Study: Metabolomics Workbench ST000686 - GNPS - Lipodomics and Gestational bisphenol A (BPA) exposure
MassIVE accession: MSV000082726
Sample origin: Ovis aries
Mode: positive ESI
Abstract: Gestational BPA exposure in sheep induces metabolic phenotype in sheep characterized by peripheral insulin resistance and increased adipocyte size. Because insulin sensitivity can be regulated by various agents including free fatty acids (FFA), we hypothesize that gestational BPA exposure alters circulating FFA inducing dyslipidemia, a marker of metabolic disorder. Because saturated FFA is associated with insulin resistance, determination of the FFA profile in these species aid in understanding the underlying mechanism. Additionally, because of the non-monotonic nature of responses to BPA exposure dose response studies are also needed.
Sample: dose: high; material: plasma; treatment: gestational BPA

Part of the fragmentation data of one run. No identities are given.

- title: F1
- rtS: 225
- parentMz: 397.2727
88.111, 4; 100.114, 9
119.087, 5; 123.116, 3
155.029, 4; 173.038, 6
173.047, 3; 256.966, 5
285.168, 3; 337.242, 36
355.248, 7; 365.298, 7
378.920, 3; 379.323, 4
397.278, 100

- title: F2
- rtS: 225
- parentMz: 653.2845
329.097, 4; 409.065, 3
413.265, 2; 541.156, 14
580.269, 2; 597.219, 33
636.326, 12; 651.178, 1
653.279, 100

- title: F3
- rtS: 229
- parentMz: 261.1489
56.966, 5; 98.976, 100
99.978, 32; 117.986, 5
140.003, 29; 141.005, 25
158.997, 10; 159.032, 23
159.998, 6; 160.035, 26
177.041, 9; 201.061, 19
244.201, 4

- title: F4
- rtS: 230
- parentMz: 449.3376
59.062, 100

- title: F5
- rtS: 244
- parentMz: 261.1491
71.952, 6; 88.075, 4
98.975, 100; 99.980, 19
116.986, 6; 140.001, 21
141.005, 14; 141.036, 5
159.000, 9; 159.033, 29
159.999, 5; 160.036, 14
177.043, 13; 200.061, 6
201.057, 19

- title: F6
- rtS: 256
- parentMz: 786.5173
59.063, 9; 88.112, 1
184.073, 9; 291.131, 1
394.346, 1; 483.246, 2
532.270, 1; 532.286, 1
699.367, 1; 750.447, 7
768.551, 12; 783.961, 1
786.515, 100

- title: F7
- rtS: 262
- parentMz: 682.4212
88.114, 15; 119.085, 2
159.079, 3; 595.322, 6
622.306, 3; 637.302, 3
641.276, 53; 659.268, 4
665.336, 5; 673.202, 2
682.423, 100

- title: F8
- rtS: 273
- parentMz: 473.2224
147.020, 12; 147.116, 4
165.030, 5; 229.002, 4
361.096, 10; 417.160, 100
473.222, 45

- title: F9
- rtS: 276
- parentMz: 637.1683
315.057, 6; 328.978, 8
393.088, 6; 479.085, 11
525.183, 5; 581.105, 100
581.239, 10; 637.171, 89

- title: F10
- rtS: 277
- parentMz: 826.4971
184.072, 16; 185.076, 4
637.479, 5; 808.579, 71
826.501, 100

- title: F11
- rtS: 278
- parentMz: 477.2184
215.141, 9; 223.052, 13
243.173, 4; 271.205, 21
279.114, 23; 305.033, 12
335.176, 36; 361.097, 29
417.159, 100

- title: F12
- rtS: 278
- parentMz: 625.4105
119.085, 28; 197.130, 3
215.140, 4; 223.051, 18
271.204, 8; 279.115, 9
281.125, 2; 335.178, 6
341.302, 7; 377.087, 7
397.058, 10; 433.160, 6
453.123, 25; 509.185, 35
512.197, 8; 513.193, 7
565.251, 57; 569.259, 3
608.293, 4; 621.310, 19
625.411, 100

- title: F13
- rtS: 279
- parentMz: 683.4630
509.183, 5; 510.188, 12
511.191, 17; 566.252, 8
567.251, 19; 622.313, 15
623.316, 100; 643.292, 20
683.469, 8

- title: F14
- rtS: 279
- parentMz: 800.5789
184.073, 29; 782.567, 100
800.579, 55

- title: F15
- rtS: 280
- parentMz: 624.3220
215.145, 1; 216.146, 1
223.051, 2; 224.054, 2
225.057, 1; 271.206, 1
272.208, 2; 273.213, 1
274.213, 1; 279.113, 1
280.118, 2; 281.120, 2
282.122, 1; 335.178, 1
336.182, 1; 337.182, 2
338.186, 1; 399.067, 1
434.156, 1; 435.162, 2
436.161, 1; 454.127, 1
455.127, 3; 456.131, 3
510.189, 2; 511.190, 8
512.193, 13; 567.252, 3
568.255, 11; 624.318, 100

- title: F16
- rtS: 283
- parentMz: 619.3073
295.110, 72; 431.138, 87
565.249, 100

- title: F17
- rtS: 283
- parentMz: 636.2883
219.176, 7; 227.043, 13
271.206, 6; 337.157, 20
396.327, 18; 431.138, 19
453.117, 9; 509.145, 25
509.186, 34; 524.170, 15
565.210, 16; 565.245, 32
571.011, 21; 583.053, 11
619.287, 9; 621.266, 17
621.307, 100; 621.323, 28
636.281, 21

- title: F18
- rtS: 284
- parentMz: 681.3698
215.143, 5; 223.052, 10
271.206, 14; 279.115, 15
335.178, 23; 397.061, 4
453.123, 21; 509.185, 58
565.248, 67; 621.310, 100
681.371, 6

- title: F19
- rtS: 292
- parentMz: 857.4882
184.074, 1; 369.184, 2
689.302, 2; 745.363, 6
801.426, 23; 825.577, 1
839.594, 2; 857.489, 100

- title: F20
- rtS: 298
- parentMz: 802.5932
184.073, 26; 784.583, 100
802.594, 61

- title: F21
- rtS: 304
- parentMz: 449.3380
59.062, 100; 350.349, 17
408.368, 12

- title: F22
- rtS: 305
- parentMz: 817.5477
163.111, 6; 179.105, 5
184.072, 3; 219.175, 19
364.185, 3; 470.227, 10
526.291, 10; 576.273, 7
582.354, 3; 632.335, 16
688.396, 45; 744.467, 15
758.515, 4; 799.603, 2
800.520, 13; 814.921, 2
817.549, 100

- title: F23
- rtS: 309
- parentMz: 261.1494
98.976, 100; 99.979, 23
140.007, 9; 141.006, 26
159.033, 38; 160.037, 26
178.046, 5

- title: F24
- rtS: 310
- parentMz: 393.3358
57.073, 1; 71.086, 2
95.087, 1; 121.030, 1
149.023, 21; 150.026, 14
151.028, 11; 167.033, 1
168.035, 1; 184.073, 6
281.168, 5; 393.334, 100

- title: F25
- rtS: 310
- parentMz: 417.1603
57.073, 1; 85.102, 1
117.070, 2; 129.068, 3
143.085, 4; 147.018, 1
147.026, 5; 147.117, 11
149.028, 2; 159.079, 1
162.943, 1; 163.112, 2
180.958, 1; 184.073, 16
189.162, 2; 215.141, 2
223.050, 4; 229.003, 8
245.220, 2; 258.108, 2
271.208, 4; 279.111, 5
305.036, 2; 335.175, 7
357.250, 12; 357.747, 7
361.097, 10; 368.333, 1
396.270, 1; 399.320, 2
400.339, 1; 417.159, 100

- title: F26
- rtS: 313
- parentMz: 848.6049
184.072, 5; 665.510, 66
789.502, 100; 830.568, 14

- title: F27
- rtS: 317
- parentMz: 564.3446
219.174, 64; 260.163, 27
346.177, 48; 564.342, 100

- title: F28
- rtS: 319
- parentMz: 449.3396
59.062, 100; 139.112, 9
192.115, 7; 389.341, 5
419.239, 26; 449.336, 79

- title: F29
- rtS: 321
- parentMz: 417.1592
57.072, 3; 91.052, 2
119.088, 3; 124.999, 2
143.084, 2; 147.019, 2
147.116, 10; 159.078, 2
184.073, 40; 200.116, 2
213.161, 6; 215.143, 4
223.053, 7; 227.080, 2
229.000, 13; 243.174, 2
271.215, 2; 279.114, 9
305.034, 6; 311.235, 2
335.175, 11; 339.297, 3
341.304, 5; 361.092, 6
400.335, 3; 417.159, 100

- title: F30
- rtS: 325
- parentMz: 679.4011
59.062, 11; 184.073, 4
185.076, 2; 455.204, 1
621.349, 9; 677.199, 1
679.398, 100

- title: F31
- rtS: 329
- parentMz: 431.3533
57.072, 3; 71.087, 2
137.058, 2; 139.073, 2
149.096, 3; 150.100, 2
151.073, 4; 163.110, 3
164.114, 4; 165.054, 2
165.091, 24; 165.116, 2
166.094, 23; 167.070, 19
167.096, 10; 177.091, 3
178.094, 3; 189.089, 2
192.109, 2; 193.085, 3
193.113, 2; 205.123, 4
206.125, 6; 207.098, 5
207.130, 2; 217.120, 2
220.142, 3; 221.115, 3
304.238, 2; 312.297, 2
360.295, 2; 403.344, 8
413.339, 5; 413.368, 4
414.368, 8; 431.352, 100

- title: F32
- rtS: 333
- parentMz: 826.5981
184.073, 27; 808.585, 100
826.594, 64

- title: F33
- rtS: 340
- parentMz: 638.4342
88.077, 6; 88.113, 32
335.176, 5; 439.207, 5
453.122, 7; 509.187, 17
551.332, 4; 565.249, 16
621.308, 69; 638.432, 100

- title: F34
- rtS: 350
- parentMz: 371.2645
55.064, 2; 59.061, 5
67.058, 1; 71.090, 5
101.058, 5; 104.107, 2
111.045, 6; 118.920, 3
129.054, 26; 133.103, 2
136.929, 4; 147.064, 15
162.945, 34; 166.058, 2
180.956, 2; 222.020, 2
239.143, 6; 240.032, 4
241.176, 7; 259.186, 16
264.270, 21; 266.150, 5
355.072, 3; 362.258, 23
362.761, 8; 371.266, 100

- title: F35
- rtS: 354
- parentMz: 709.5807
184.073, 3; 496.507, 1
502.498, 1; 520.511, 1
526.516, 15; 650.510, 28
709.583, 100

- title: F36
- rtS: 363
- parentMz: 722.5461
184.073, 2; 185.077, 1
264.270, 1; 280.265, 1
346.013, 1; 371.262, 1
387.291, 1; 418.204, 1
444.217, 1; 462.800, 3
502.497, 7; 503.501, 1
520.509, 7; 521.511, 2
581.494, 1; 638.440, 1
656.437, 1; 682.441, 1
682.460, 2; 693.013, 6
693.511, 3; 697.491, 1
705.493, 1; 720.230, 1
720.705, 1; 722.549, 100

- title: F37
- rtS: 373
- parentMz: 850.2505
184.073, 11; 223.063, 2
266.997, 3; 281.050, 7
297.082, 6; 341.016, 10
355.070, 31; 359.032, 2
371.101, 23; 389.114, 4
415.040, 2; 429.090, 16
445.123, 17; 503.105, 7
519.144, 5; 577.124, 3
633.483, 2; 667.526, 4
667.580, 1; 733.470, 2
739.569, 4; 754.518, 4
757.485, 3; 768.535, 2
790.511, 5; 791.485, 2
791.518, 14; 792.532, 1
792.563, 5; 815.219, 12
816.561, 3; 820.022, 1
820.506, 3; 832.584, 22
833.204, 2; 850.251, 100

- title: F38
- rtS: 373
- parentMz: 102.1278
58.068, 7; 60.047, 61
60.084, 38; 74.098, 3
102.129, 100

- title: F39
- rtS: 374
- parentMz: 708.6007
184.073, 49; 185.076, 11
186.078, 9; 708.602, 100

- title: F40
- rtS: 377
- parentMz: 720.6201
184.073, 100; 185.076, 28
186.077, 22
